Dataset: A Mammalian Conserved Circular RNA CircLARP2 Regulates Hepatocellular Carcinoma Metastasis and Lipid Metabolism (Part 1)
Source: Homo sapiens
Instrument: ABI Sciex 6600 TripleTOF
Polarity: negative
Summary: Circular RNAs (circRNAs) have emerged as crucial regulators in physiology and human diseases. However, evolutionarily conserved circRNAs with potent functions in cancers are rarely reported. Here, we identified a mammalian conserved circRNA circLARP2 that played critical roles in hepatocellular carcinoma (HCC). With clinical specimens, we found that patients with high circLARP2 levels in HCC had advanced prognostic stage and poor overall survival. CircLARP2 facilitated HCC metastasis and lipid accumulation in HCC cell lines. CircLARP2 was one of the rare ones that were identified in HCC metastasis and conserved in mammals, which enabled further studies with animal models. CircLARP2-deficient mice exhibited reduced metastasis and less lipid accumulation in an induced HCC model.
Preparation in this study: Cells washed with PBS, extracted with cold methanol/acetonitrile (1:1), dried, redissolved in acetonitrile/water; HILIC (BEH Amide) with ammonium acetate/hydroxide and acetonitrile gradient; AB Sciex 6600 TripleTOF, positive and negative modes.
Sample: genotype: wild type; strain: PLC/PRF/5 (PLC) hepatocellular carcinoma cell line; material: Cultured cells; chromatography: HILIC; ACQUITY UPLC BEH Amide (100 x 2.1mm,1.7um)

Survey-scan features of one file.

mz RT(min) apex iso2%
190.427 8.05 1.2e3 -
942.135 8.06 6.4e3 -
427.029 8.06 5.7e3 -
128.036 8.06 5.1e3 -
346.051 8.06 4.6e3 -
596.135 8.06 3.6e3 -
732.055 8.06 3.6e3 -
388.064 8.06 3.4e3 -
572.143 8.06 3.3e3 -
314.904 8.06 2.9e3 -
483.108 8.06 2.8e3 -
368.063 8.07 2.5e3 -
357.001 8.07 2.0e3 -
622.063 8.07 1.8e3 -
447.058 8.07 1.5e3 -
171.139 8.07 1.1e3 -
558.018 8.08 7.6e3 -
582.118 8.08 5.8e3 -
243.028 8.08 5.5e3 -
525.094 8.08 3.2e3 -
644.153 8.08 2.7e3 -
414.844 8.08 2.5e3 -
576.031 8.08 2.2e3 -
216.926 8.08 2.0e3 -
723.039 8.08 1.8e3 -
168.990 8.08 1.4e3 -
236.902 8.10 9.2e3 -
62.964 8.10 8.5e3 -
352.963 8.10 8.3e3 -
238.891 8.10 5.4e3 -
158.926 8.10 5.1e3 -
334.874 8.10 4.2e3 -
562.202 8.10 3.6e3 -
401.009 8.10 3.6e3 -
464.022 8.10 3.0e3 -
136.964 8.10 2.0e3 -
198.917 8.10 1.8e3 -
640.145 8.10 1.7e3 -
462.102 8.10 1.7e3 -
78.718 8.10 1.4e3 -
305.045 8.10 1.3e3 -
618.098 8.10 1.3e3 -
522.046 8.10 1.2e3 -
265.148 8.10 1.0e3 -
296.981 8.11 8.6e3 -
422.088 8.11 6.4e3 -
855.186 8.11 4.4e3 -
480.973 8.11 2.9e3 -
487.030 8.11 2.4e3 -
505.042 8.11 2.1e3 -
567.056 8.11 2.0e3 -
521.040 8.11 2.0e3 -
523.045 8.11 1.9e3 -
292.926 8.11 1.9e3 -
211.001 8.11 1.7e3 -
642.072 8.11 1.3e3 -
388.941 8.11 1.1e3 -
442.018 8.12 3.1e3 -
533.020 8.12 2.8e3 -
217.003 8.12 2.2e3 -
595.020 8.12 2.1e3 -
131.082 8.12 1.7e3 -
404.133 8.13 6.7e3 -
885.109 8.13 4.4e3 25
504.939 8.13 3.1e3 -
540.058 8.13 2.6e3 -
295.984 8.13 2.3e3 -
173.103 8.13 2.0e3 -
301.051 8.13 1.9e3 -
481.448 8.13 1.9e3 -
80.963 8.13 1.5e3 -
423.086 8.13 1.4e3 -
447.136 8.13 1.4e3 -
535.039 8.13 1.2e3 -
642.148 8.13 1.2e3 -
673.100 8.13 1.1e3 -
620.025 8.14 7.4e3 -
461.148 8.14 4.9e3 -
358.090 8.14 4.1e3 -
424.072 8.14 1.8e3 -
1130.462 8.14 1.6e3 -
609.079 8.14 1.6e3 -
433.117 8.14 1.3e3 -
344.075 8.14 1.2e3 -
643.116 8.15 2.5e3 -
388.120 8.15 1.8e3 -
743.071 8.15 1.4e3 -
652.214 8.15 1.3e3 -
171.004 8.15 1.3e3 -
319.039 8.15 1.1e3 -
645.122 8.15 1.0e3 -
497.102 8.16 2.5e3 -
295.989 8.16 2.1e3 -
619.133 8.16 1.6e3 -
479.146 8.17 6.8e3 -
633.127 8.17 4.6e3 -
966.272 8.17 3.4e3 -
593.136 8.17 2.6e3 -
342.522 8.17 2.2e3 -
767.247 8.17 1.1e3 -
